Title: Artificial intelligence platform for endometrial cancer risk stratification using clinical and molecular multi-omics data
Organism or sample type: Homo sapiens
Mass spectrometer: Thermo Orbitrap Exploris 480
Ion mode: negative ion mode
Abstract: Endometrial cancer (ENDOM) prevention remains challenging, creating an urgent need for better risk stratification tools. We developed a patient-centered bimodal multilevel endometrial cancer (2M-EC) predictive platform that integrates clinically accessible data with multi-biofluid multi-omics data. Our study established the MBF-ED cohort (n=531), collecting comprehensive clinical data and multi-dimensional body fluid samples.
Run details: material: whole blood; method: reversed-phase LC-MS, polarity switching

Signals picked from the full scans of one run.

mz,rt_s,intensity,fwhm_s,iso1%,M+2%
307.130,397,8.0e5,4,-,-
547.252,397,7.2e5,4,-,-
391.144,398,2.5e6,5,27,36
457.116,398,2.3e6,5,28,30
371.190,398,2.2e6,4,24,-
405.228,398,1.5e6,5,28,-
179.071,398,8.8e5,3,-,-
73.029,398,8.4e5,52,-,-
321.030,398,6.0e5,6,-,-
234.983,399,2.7e6,4,-,-
197.155,399,1.5e6,5,-,-
201.025,399,1.2e6,22,-,-
340.000,399,1.1e6,6,36,-
223.095,399,1.1e6,3,-,-
236.980,399,1.0e6,3,-,-
279.918,399,8.9e5,3,-,-
539.249,399,5.5e6,5,30,-
497.275,399,2.5e6,5,25,-
223.134,399,2.2e6,4,16,-
407.280,399,1.3e6,5,23,-
385.205,399,1.2e6,4,-,-
229.054,399,1.1e6,5,-,-
213.150,399,1.1e6,11,-,-
245.139,399,1.1e6,3,-,-
163.076,399,1.0e6,3,-,-
263.127,399,8.7e5,5,-,-
593.294,399,8.2e5,3,-,-
209.155,399,6.8e5,11,-,-
412.195,399,5.5e5,3,-,-
211.036,400,1.8e6,4,-,-
221.118,400,1.8e6,3,-,-
561.231,400,1.0e6,3,29,-
211.095,400,7.2e5,3,-,-
381.174,401,2.3e6,7,20,-
476.182,401,2.2e6,9,31,-
432.193,401,1.2e6,5,-,-
389.233,401,8.0e5,3,-,-
237.149,401,6.0e5,3,-,-
324.904,401,2.5e6,3,-,-
256.192,401,1.3e6,3,-,-
429.176,401,8.9e5,3,-,-
199.134,401,7.6e5,3,-,-
610.359,402,3.6e6,4,42,-
631.240,402,2.7e6,4,39,-
293.116,402,1.1e6,5,-,-
587.284,402,9.8e5,7,-,-
351.145,402,9.3e5,4,-,-
373.205,402,8.3e5,5,-,-
335.222,402,6.0e5,7,-,-
599.251,403,3.8e6,4,30,-
349.167,403,3.3e6,7,36,-
531.164,403,2.6e6,5,32,-
343.982,403,7.3e5,4,-,-
479.172,403,6.6e5,6,-,-
517.149,403,6.0e5,5,-,-
121.029,403,4.3e6,10,-,-
257.129,403,3.9e6,3,-,-
565.302,403,3.9e6,7,43,-
425.117,403,3.8e6,5,33,35
321.171,403,2.8e6,4,-,-
435.147,403,2.3e6,5,-,-
621.232,403,2.1e6,4,-,-
91.791,403,2.0e6,3,-,-
735.324,403,2.0e6,3,40,-
173.118,403,2.0e6,4,-,-
298.942,403,1.9e6,3,-,-
323.101,403,1.3e6,5,-,-
613.167,403,1.1e6,5,-,-
643.214,403,1.0e6,6,-,-
629.239,403,8.8e5,3,-,-
214.123,403,6.1e5,3,-,-
253.144,404,5.8e6,6,15,-
193.087,404,1.8e6,3,-,-
359.117,404,9.0e5,5,-,-
315.181,404,8.3e5,4,-,-
215.165,404,8.0e5,5,-,-
275.127,404,5.6e5,9,-,-
648.239,405,1.0e6,7,-,-
262.620,405,4.0e6,8,32,-
411.184,405,3.5e6,5,22,-
498.289,405,1.7e6,4,-,-
641.353,405,1.5e6,4,43,-
589.300,405,1.2e6,7,-,-
566.333,405,9.7e5,3,-,-
854.448,405,9.6e5,4,-,-
198.150,405,9.5e5,8,-,-
832.466,405,6.8e5,3,-,-
546.304,406,6.0e6,4,26,-
513.270,406,1.7e6,5,29,-
742.410,406,1.6e6,3,-,-
132.923,406,1.5e6,57,-,-
393.264,406,1.2e6,4,-,-
549.279,406,1.0e6,3,-,-
405.264,406,9.5e5,3,-,-
427.179,406,7.5e5,4,-,-
591.319,406,7.4e5,3,-,-
522.260,406,7.3e5,3,-,-
486.284,406,5.5e5,3,-,-
89.024,407,6.1e6,12,-,-
116.928,407,6.0e6,27,-,-
